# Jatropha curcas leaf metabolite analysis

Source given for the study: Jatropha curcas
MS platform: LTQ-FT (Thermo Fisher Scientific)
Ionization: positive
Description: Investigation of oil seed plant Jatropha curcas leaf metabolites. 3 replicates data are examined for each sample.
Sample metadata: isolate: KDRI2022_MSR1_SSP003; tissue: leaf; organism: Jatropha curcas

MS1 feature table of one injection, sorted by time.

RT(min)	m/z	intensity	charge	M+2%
12.53	579.270	3.1e3	-	-
12.56	378.025	2.1e4	-	-
12.56	379.039	1.6e4	-	-
12.56	469.354	1.6e4	1	-
12.56	304.635	6.6e3	-	-
12.56	612.209	4.4e3	-	-
12.56	843.456	4.3e3	-	-
12.56	405.459	3.6e3	-	-
12.59	491.336	5.4e3	1	-
12.59	311.001	4.7e3	-	-
12.59	610.212	4.0e3	1	-
12.61	304.641	8.8e3	2	-
12.61	540.947	5.8e3	-	-
12.61	608.268	5.5e3	-	-
12.64	304.634	6.3e3	-	-
12.67	311.995	1.1e4	-	-
12.67	405.447	3.3e3	-	-
12.67	324.207	3.3e3	-	-
12.70	249.206	7.7e3	1	-
12.70	382.029	4.2e3	-	-
12.72	379.039	1.6e4	-	-
12.72	208.039	3.7e3	-	-
12.85	1124.650	4.8e3	1	-
12.90	553.930	5.0e3	-	-
12.93	469.354	1.4e4	-	-
12.93	249.206	7.0e3	-	-
12.93	304.634	5.8e3	-	-
12.93	405.208	4.7e3	2	-
12.93	1126.689	3.6e3	-	-
12.93	405.447	3.4e3	-	-
12.93	405.196	3.4e3	2	-
12.93	266.233	3.0e3	-	-
12.96	309.004	6.1e3	-	-
12.96	305.144	3.3e3	-	-
13.01	213.018	3.4e3	-	-
13.04	268.104	9.8e3	-	-
13.04	304.641	7.6e3	-	-
13.12	208.040	4.3e3	-	-
13.12	294.264	2.9e3	-	-
13.14	266.233	4.4e3	-	-
